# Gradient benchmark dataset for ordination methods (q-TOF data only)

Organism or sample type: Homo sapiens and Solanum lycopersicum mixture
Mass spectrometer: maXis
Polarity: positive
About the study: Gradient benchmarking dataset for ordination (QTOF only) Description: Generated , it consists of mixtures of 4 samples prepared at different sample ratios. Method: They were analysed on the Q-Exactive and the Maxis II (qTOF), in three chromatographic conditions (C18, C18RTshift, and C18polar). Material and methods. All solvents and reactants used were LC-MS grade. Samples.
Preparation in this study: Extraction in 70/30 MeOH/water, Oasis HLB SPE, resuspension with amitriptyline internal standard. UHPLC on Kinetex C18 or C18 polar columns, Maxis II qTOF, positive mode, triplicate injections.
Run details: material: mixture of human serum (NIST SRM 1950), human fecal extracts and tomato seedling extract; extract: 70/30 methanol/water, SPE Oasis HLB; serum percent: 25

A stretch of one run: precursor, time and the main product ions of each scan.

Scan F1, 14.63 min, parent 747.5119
m/z 747.5014 I 999
m/z 564.9584 I 25
m/z 498.3061 I 65
m/z 497.3060 I 132
m/z 492.2634 I 70
m/z 491.2613 I 148
m/z 369.1938 I 27
m/z 335.2534 I 24
m/z 211.0365 I 25
m/z 208.0705 I 24
m/z 191.0729 I 30
m/z 184.0740 I 67

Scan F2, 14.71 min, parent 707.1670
m/z 707.1692 I 999
m/z 495.2738 I 50
m/z 361.0255 I 53
m/z 358.0693 I 70
m/z 357.0686 I 164
m/z 356.0720 I 120
m/z 355.0744 I 104
m/z 301.0616 I 85
m/z 300.0635 I 57
m/z 299.0583 I 74
m/z 287.0039 I 69
m/z 285.0096 I 100
m/z 225.0620 I 94
m/z 223.0632 I 96

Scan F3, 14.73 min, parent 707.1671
m/z 707.1689 I 999
m/z 361.0264 I 49
m/z 359.0279 I 32
m/z 358.0663 I 36
m/z 357.0665 I 112
m/z 356.0704 I 66
m/z 355.0697 I 77
m/z 301.0590 I 45
m/z 300.0621 I 37
m/z 299.0622 I 59
m/z 287.0073 I 33
m/z 285.0107 I 42
m/z 225.0490 I 35
m/z 223.0631 I 61

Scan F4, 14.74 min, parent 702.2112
m/z 429.0870 I 165
m/z 371.1013 I 175
m/z 360.0304 I 141
m/z 359.0285 I 460
m/z 357.0683 I 166
m/z 356.0695 I 256
m/z 355.0701 I 999
m/z 341.0173 I 132
m/z 300.0612 I 128
m/z 299.0622 I 481
m/z 285.0092 I 355
m/z 281.0519 I 145
m/z 225.0435 I 221
m/z 223.0636 I 454

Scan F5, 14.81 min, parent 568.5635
m/z 568.5687 I 578
m/z 313.3307 I 126
m/z 312.3213 I 359
m/z 312.2732 I 58
m/z 311.2947 I 525
m/z 310.3145 I 63
m/z 285.2933 I 220
m/z 284.2935 I 999
m/z 283.2650 I 499
m/z 283.1999 I 80
m/z 282.2818 I 67
m/z 251.1221 I 48
m/z 180.0668 I 44
m/z 119.0830 I 100

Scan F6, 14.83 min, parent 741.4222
m/z 741.4325 I 515
m/z 630.4575 I 335
m/z 629.4366 I 999
m/z 628.4803 I 68
m/z 627.4421 I 125
m/z 531.4028 I 89
m/z 465.2803 I 68
m/z 464.2870 I 78
m/z 389.2515 I 80
m/z 339.2609 I 77
m/z 335.1720 I 103
m/z 307.2795 I 124
m/z 306.2769 I 66
m/z 277.1805 I 69

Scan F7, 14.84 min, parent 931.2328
m/z 931.2219 I 834
m/z 929.2222 I 999
m/z 880.7693 I 115
m/z 879.7395 I 180
m/z 600.5176 I 130
m/z 599.5132 I 254
m/z 575.4984 I 220
m/z 361.0220 I 93
m/z 359.0356 I 93
m/z 358.0690 I 103
m/z 357.0704 I 95
m/z 337.2737 I 313
m/z 313.2752 I 222
m/z 263.2386 I 146

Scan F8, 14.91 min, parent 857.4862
m/z 855.2567 I 36
m/z 801.5388 I 103
m/z 801.4505 I 35
m/z 800.5424 I 433
m/z 799.5349 I 999
m/z 799.3923 I 40
m/z 598.4918 I 40
m/z 597.4904 I 63
m/z 522.3014 I 40
m/z 521.3047 I 97
m/z 519.2863 I 70
m/z 365.1337 I 37
m/z 243.0824 I 45
m/z 179.1433 I 39

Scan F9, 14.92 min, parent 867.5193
m/z 865.5873 I 50
m/z 801.5531 I 132
m/z 800.5551 I 228
m/z 799.5377 I 999
m/z 521.3082 I 85
m/z 412.2028 I 51
m/z 411.2090 I 64
m/z 353.1913 I 48
m/z 329.1543 I 64
m/z 237.0706 I 48
m/z 229.0403 I 66
m/z 204.1425 I 51
m/z 179.1184 I 64
m/z 124.0793 I 56

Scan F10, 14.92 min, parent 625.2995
m/z 623.0324 I 301
m/z 622.0287 I 999
m/z 559.0196 I 15
m/z 558.0173 I 46
m/z 541.0101 I 40
m/z 540.0048 I 167
m/z 477.9886 I 64
m/z 475.9919 I 32
m/z 455.9862 I 35
m/z 415.9727 I 24
m/z 413.9783 I 22
m/z 393.9695 I 41
m/z 331.9550 I 23
m/z 289.9435 I 18

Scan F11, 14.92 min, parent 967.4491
m/z 965.6160 I 202
m/z 965.5520 I 53
m/z 801.5338 I 265
m/z 800.5375 I 556
m/z 799.5337 I 999
m/z 799.4565 I 75
m/z 647.4001 I 46
m/z 373.0885 I 46
m/z 359.0303 I 112
m/z 355.0705 I 63
m/z 299.0602 I 101
m/z 150.0766 I 48

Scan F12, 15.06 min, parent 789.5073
m/z 789.5128 I 999
m/z 787.5276 I 138
m/z 613.4755 I 65
m/z 534.2683 I 58
m/z 533.2722 I 243
m/z 512.3039 I 66
m/z 511.2722 I 96
m/z 505.2733 I 84
m/z 487.2639 I 58
m/z 486.2636 I 87
m/z 262.2563 I 62
m/z 184.0738 I 239
m/z 148.0031 I 128
m/z 147.9797 I 54

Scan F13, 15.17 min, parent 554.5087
m/z 536.4684 I 45
m/z 281.2712 I 77
m/z 280.2655 I 163
m/z 269.1399 I 50
m/z 264.2527 I 54
m/z 263.2534 I 311
m/z 262.2520 I 999
m/z 256.2679 I 47
m/z 250.2561 I 211
m/z 245.2275 I 42
m/z 233.2306 I 46
m/z 109.0980 I 63
m/z 97.0968 I 40
m/z 95.0532 I 61

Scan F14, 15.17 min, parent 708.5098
m/z 705.4014 I 75
m/z 664.4430 I 101
m/z 663.4535 I 262
m/z 609.4028 I 72
m/z 608.3999 I 281
m/z 607.3923 I 729
m/z 552.3276 I 213
m/z 552.2744 I 84
m/z 551.3301 I 768
m/z 516.4781 I 77
m/z 497.2770 I 69
m/z 496.2706 I 290
m/z 495.2668 I 999
m/z 439.2014 I 99

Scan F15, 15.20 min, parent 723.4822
m/z 686.4370 I 236
m/z 685.4345 I 999
m/z 685.3572 I 51
m/z 685.2681 I 11
m/z 664.4545 I 20
m/z 663.4545 I 62
m/z 608.3879 I 48
m/z 607.3897 I 120
m/z 552.3288 I 55
m/z 551.3270 I 129
m/z 497.2773 I 11
m/z 496.2646 I 48
m/z 495.2674 I 146
m/z 439.2095 I 11

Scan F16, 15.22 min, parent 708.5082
m/z 665.4605 I 49
m/z 664.4559 I 189
m/z 663.4548 I 440
m/z 648.4262 I 46
m/z 609.4063 I 62
m/z 608.3905 I 293
m/z 607.3885 I 681
m/z 552.3293 I 288
m/z 551.3286 I 999
m/z 496.2719 I 154
m/z 495.2638 I 791
m/z 440.2077 I 55
m/z 439.2026 I 209
m/z 383.1400 I 56

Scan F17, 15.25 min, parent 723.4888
m/z 686.4377 I 207
m/z 685.4340 I 999
m/z 664.4562 I 31
m/z 663.4552 I 64
m/z 609.3961 I 14
m/z 608.3948 I 58
m/z 607.3901 I 137
m/z 553.3348 I 14
m/z 552.3317 I 50
m/z 551.3267 I 181
m/z 497.2646 I 10
m/z 496.2699 I 62
m/z 495.2649 I 159
m/z 439.2009 I 33

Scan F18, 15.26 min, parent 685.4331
m/z 685.4335 I 999

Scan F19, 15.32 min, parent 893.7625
m/z 685.4252 I 47
m/z 495.2587 I 42
m/z 430.3759 I 316
m/z 429.3736 I 999
m/z 429.3171 I 68
m/z 303.2384 I 62
m/z 229.1398 I 92
m/z 205.1188 I 61
m/z 191.1014 I 71
m/z 177.0888 I 49
m/z 166.1005 I 75
m/z 165.0905 I 357
m/z 163.1084 I 127
m/z 137.0954 I 45

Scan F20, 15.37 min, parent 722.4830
m/z 685.4346 I 999
m/z 664.4577 I 98
m/z 663.4529 I 227
m/z 609.3962 I 36
m/z 608.3934 I 154
m/z 607.3904 I 395
m/z 553.3400 I 37
m/z 552.3318 I 218
m/z 551.3289 I 594
m/z 496.2702 I 192
m/z 495.2641 I 559
m/z 440.2032 I 48
m/z 439.2047 I 121
m/z 383.1418 I 25

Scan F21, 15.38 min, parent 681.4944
m/z 664.4573 I 122
m/z 663.4545 I 293
m/z 609.3994 I 72
m/z 608.3939 I 253
m/z 607.3913 I 518
m/z 553.3443 I 42
m/z 552.3314 I 347
m/z 551.3271 I 769
m/z 497.2708 I 52
m/z 496.2671 I 298
m/z 495.2652 I 999
m/z 440.2113 I 72
m/z 439.2032 I 224
m/z 383.1402 I 52

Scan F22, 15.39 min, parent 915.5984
m/z 915.6014 I 999
m/z 685.4340 I 121
m/z 660.3517 I 64
m/z 659.3667 I 97
m/z 257.1357 I 49
m/z 255.1341 I 48
m/z 251.1280 I 76
m/z 187.1689 I 40
m/z 165.0971 I 40

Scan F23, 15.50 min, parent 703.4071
m/z 703.4069 I 810
m/z 701.5548 I 87
m/z 701.4047 I 166
m/z 673.3888 I 123
m/z 672.3875 I 426
m/z 671.3821 I 999
m/z 671.3138 I 98
m/z 647.3538 I 84
m/z 645.3669 I 400
m/z 631.3169 I 77
m/z 497.2759 I 122
m/z 484.2229 I 82
m/z 483.2300 I 155
m/z 228.1542 I 133

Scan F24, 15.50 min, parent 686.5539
m/z 686.5579 I 13
m/z 686.4382 I 491
m/z 686.2737 I 6
m/z 685.5547 I 22
m/z 685.4340 I 999

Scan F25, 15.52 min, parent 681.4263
m/z 663.4460 I 227
m/z 625.3674 I 195
m/z 608.3922 I 289
m/z 607.3898 I 588
m/z 569.2993 I 424
m/z 552.3307 I 424
m/z 551.3253 I 819
m/z 537.2723 I 281
m/z 514.2430 I 153
m/z 513.2378 I 356
m/z 496.2690 I 365
m/z 495.2674 I 999
m/z 481.2190 I 193
m/z 439.1988 I 163

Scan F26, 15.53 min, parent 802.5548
m/z 802.5538 I 999
m/z 696.3118 I 29
m/z 686.5571 I 34
m/z 686.4556 I 32
m/z 685.5649 I 33
m/z 685.4405 I 122
m/z 524.3224 I 53
m/z 523.3207 I 171
m/z 523.2606 I 35
m/z 522.3056 I 40
m/z 521.3117 I 209
m/z 520.2957 I 71
m/z 519.2912 I 236
m/z 499.3228 I 38

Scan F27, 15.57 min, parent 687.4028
m/z 685.5502 I 43
m/z 685.4348 I 999

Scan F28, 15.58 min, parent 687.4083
m/z 685.5541 I 44
m/z 685.4342 I 999

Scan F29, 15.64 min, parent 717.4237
m/z 717.4294 I 135
m/z 704.4070 I 107
m/z 703.4050 I 469
m/z 702.4029 I 999
m/z 688.4187 I 59
m/z 687.4090 I 135
m/z 671.4127 I 145
m/z 670.4087 I 533
m/z 669.4012 I 940
m/z 498.2787 I 75
m/z 497.2799 I 196
m/z 481.2435 I 75
m/z 416.3015 I 120
m/z 402.2844 I 162

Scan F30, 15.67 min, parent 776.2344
m/z 445.1198 I 119
m/z 429.0896 I 181
m/z 372.0989 I 142
m/z 371.1013 I 270
m/z 360.0308 I 129
m/z 359.0244 I 434
m/z 357.0684 I 171
m/z 356.0666 I 338
m/z 355.0694 I 999
m/z 341.0195 I 142
m/z 299.0603 I 511
m/z 285.0075 I 220
m/z 225.0450 I 169
m/z 223.0637 I 209

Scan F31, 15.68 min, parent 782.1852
m/z 782.1865 I 999
m/z 702.3981 I 45
m/z 669.3992 I 46
m/z 374.1023 I 57
m/z 372.0991 I 64
m/z 361.0278 I 51
m/z 360.0257 I 49
m/z 358.0572 I 68
m/z 357.0629 I 97
m/z 356.0680 I 105
m/z 355.0669 I 46
m/z 299.0624 I 78
m/z 225.0424 I 47
m/z 223.0614 I 101

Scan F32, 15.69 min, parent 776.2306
m/z 429.0891 I 185
m/z 371.1003 I 253
m/z 360.0295 I 115
m/z 359.0292 I 401
m/z 357.0668 I 152
m/z 356.0689 I 323
m/z 355.0699 I 999
m/z 300.0625 I 183
m/z 299.0613 I 519
m/z 297.0796 I 107
m/z 285.0086 I 271
m/z 281.0515 I 103
m/z 225.0427 I 173
m/z 223.0643 I 361

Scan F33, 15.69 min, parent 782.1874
m/z 782.1904 I 999
m/z 374.1004 I 52
m/z 361.0257 I 85
m/z 360.0287 I 85
m/z 359.0258 I 59
m/z 358.0678 I 86
m/z 357.0706 I 178
m/z 356.0691 I 96
m/z 355.0701 I 94
m/z 302.0582 I 47
m/z 301.0569 I 92
m/z 300.0606 I 68
m/z 299.0608 I 70
m/z 226.0614 I 46

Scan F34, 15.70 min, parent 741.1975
m/z 591.3606 I 147
m/z 415.0375 I 204
m/z 360.0273 I 199
m/z 359.0273 I 563
m/z 355.0682 I 276
m/z 344.9738 I 167
m/z 301.0587 I 148
m/z 300.0605 I 157
m/z 299.0600 I 999
m/z 281.0528 I 354
m/z 239.0950 I 369
m/z 225.0424 I 321
m/z 167.0566 I 288
m/z 149.0432 I 300

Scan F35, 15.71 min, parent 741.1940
m/z 415.0359 I 192
m/z 360.0293 I 197
m/z 359.0260 I 451
m/z 355.0711 I 173
m/z 344.9745 I 170
m/z 341.0177 I 162
m/z 300.0603 I 226
m/z 299.0608 I 999
m/z 285.0118 I 189
m/z 281.0529 I 310
m/z 239.0951 I 204
m/z 225.0435 I 244
m/z 167.0564 I 443
m/z 149.0443 I 154

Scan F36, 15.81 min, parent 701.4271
m/z 701.4268 I 999
m/z 699.4995 I 46
m/z 672.4008 I 19
m/z 671.3956 I 51
m/z 631.3116 I 26
m/z 532.2037 I 19
m/z 497.2737 I 29
m/z 466.2349 I 20
m/z 267.1163 I 21
m/z 211.0904 I 24
m/z 168.1095 I 19
m/z 153.0485 I 19

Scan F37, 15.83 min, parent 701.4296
m/z 701.4288 I 999
m/z 699.5214 I 8
m/z 672.3818 I 6
m/z 671.3982 I 12
m/z 645.3745 I 7

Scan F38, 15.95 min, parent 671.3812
m/z 671.3825 I 999
m/z 668.5700 I 8
m/z 382.3202 I 7
m/z 381.1696 I 6
m/z 223.0751 I 7
m/z 221.1131 I 7
m/z 191.1027 I 7
m/z 175.0362 I 6
m/z 115.0566 I 6
m/z 106.9714 I 6

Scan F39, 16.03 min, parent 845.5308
m/z 779.5865 I 55
m/z 779.5413 I 136
m/z 778.5549 I 500
m/z 777.5460 I 999
m/z 777.4672 I 80
m/z 729.4323 I 69
m/z 561.2941 I 63
m/z 521.3260 I 118
m/z 521.2993 I 111
m/z 497.3113 I 102

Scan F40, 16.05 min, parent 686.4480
m/z 684.5367 I 999
m/z 684.4879 I 190
m/z 683.5324 I 912
m/z 683.4710 I 173
m/z 574.4949 I 192
m/z 573.4741 I 166
m/z 173.1321 I 219
m/z 169.0218 I 154
m/z 152.0788 I 144

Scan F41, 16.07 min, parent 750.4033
m/z 712.3903 I 164
m/z 711.3790 I 485
m/z 711.1353 I 36
m/z 710.3856 I 353
m/z 709.3802 I 999
m/z 709.2873 I 67
m/z 693.3587 I 55
m/z 679.4489 I 33
m/z 627.4503 I 72
m/z 498.2776 I 42
m/z 342.2747 I 33
m/z 247.1342 I 33

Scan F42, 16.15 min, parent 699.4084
m/z 699.4088 I 999
m/z 697.6260 I 66
m/z 678.4325 I 54
m/z 671.3904 I 44
m/z 573.4700 I 55
m/z 555.4030 I 63
m/z 211.0928 I 55
m/z 193.0806 I 56
m/z 173.1603 I 43
m/z 125.0172 I 76

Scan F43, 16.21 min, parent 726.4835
m/z 688.4459 I 21
m/z 687.4437 I 97
m/z 686.4408 I 447
m/z 686.3377 I 24
m/z 685.4352 I 999
m/z 679.4574 I 16
m/z 649.4161 I 22
m/z 648.4204 I 86
m/z 647.4246 I 197
m/z 592.3636 I 44
m/z 591.3531 I 111
m/z 535.3010 I 28
m/z 495.2769 I 15
m/z 479.2367 I 15

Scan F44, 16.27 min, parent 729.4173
m/z 729.4238 I 407
m/z 688.4295 I 40
m/z 687.4432 I 160
m/z 687.3812 I 27
m/z 686.4341 I 663
m/z 686.3128 I 20
m/z 685.4360 I 999
m/z 683.4191 I 77
m/z 648.4328 I 80
m/z 647.4167 I 108
m/z 591.3484 I 38
m/z 535.2957 I 39
m/z 451.2203 I 23
m/z 156.9637 I 23

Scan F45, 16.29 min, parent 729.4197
m/z 729.4239 I 999
m/z 727.5917 I 19
m/z 688.4337 I 58
m/z 687.4493 I 107
m/z 686.4377 I 579
m/z 685.4343 I 782
m/z 684.4216 I 76
m/z 683.4222 I 136
m/z 663.4527 I 18
m/z 648.4243 I 45
m/z 647.4214 I 45
m/z 591.3449 I 23
m/z 473.2061 I 19
m/z 209.0826 I 22

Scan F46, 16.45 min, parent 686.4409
m/z 686.4383 I 999
m/z 683.5364 I 18
m/z 683.4497 I 13
m/z 640.0893 I 12
m/z 573.4915 I 28
m/z 408.2621 I 14
m/z 343.2190 I 15
m/z 306.1732 I 12
m/z 261.2290 I 19
m/z 195.1041 I 19
m/z 163.0729 I 13
m/z 135.1194 I 13
m/z 125.1013 I 15

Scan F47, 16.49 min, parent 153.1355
m/z 153.1380 I 999
m/z 125.1077 I 87
m/z 111.0906 I 102
m/z 98.0830 I 106
m/z 96.0796 I 104
m/z 94.0625 I 43

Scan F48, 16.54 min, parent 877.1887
m/z 615.1295 I 67
m/z 544.1162 I 61
m/z 543.1190 I 183
m/z 542.1215 I 496
m/z 541.1214 I 999
m/z 541.0306 I 46
m/z 469.0984 I 79
m/z 468.1041 I 179
m/z 467.1020 I 371
m/z 435.0635 I 69
m/z 434.0709 I 72
m/z 433.0754 I 302
m/z 360.0568 I 96
m/z 359.0549 I 225

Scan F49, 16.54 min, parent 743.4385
m/z 743.4399 I 999
m/z 741.4656 I 165
m/z 703.4205 I 51
m/z 702.4031 I 209
m/z 683.3960 I 46
m/z 675.3578 I 52
m/z 673.4106 I 43
m/z 631.4557 I 47
m/z 335.2099 I 44
m/z 333.1384 I 48
m/z 253.1418 I 41
m/z 253.1042 I 45
m/z 237.1117 I 45
m/z 179.0662 I 42

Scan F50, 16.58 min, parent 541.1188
m/z 541.1228 I 999
m/z 311.2989 I 61
m/z 301.0622 I 82
m/z 284.2923 I 139
m/z 283.2688 I 92
m/z 264.2593 I 46
m/z 257.2619 I 52
m/z 256.2610 I 123
m/z 235.1351 I 48
m/z 223.0907 I 73
m/z 222.0788 I 56
m/z 209.0762 I 49
m/z 195.0936 I 46
m/z 167.0575 I 45

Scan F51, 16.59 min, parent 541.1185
m/z 541.1199 I 999
m/z 312.2984 I 41
m/z 311.2923 I 162
m/z 301.0583 I 66
m/z 300.0679 I 52
m/z 284.2941 I 75
m/z 283.2610 I 51
m/z 282.0660 I 37
m/z 257.2669 I 45
m/z 256.2615 I 103
m/z 236.2399 I 35
m/z 209.0791 I 37
m/z 193.0810 I 41
m/z 169.0504 I 35

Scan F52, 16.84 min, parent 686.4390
m/z 686.4388 I 999
m/z 293.1677 I 20
m/z 239.2402 I 25
m/z 237.1201 I 24
m/z 137.0555 I 21

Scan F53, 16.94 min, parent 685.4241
m/z 683.5872 I 872
m/z 480.2477 I 842
m/z 359.1112 I 921
m/z 251.1174 I 754
m/z 237.1112 I 999
m/z 216.9222 I 930
m/z 195.0955 I 970
m/z 123.0436 I 852
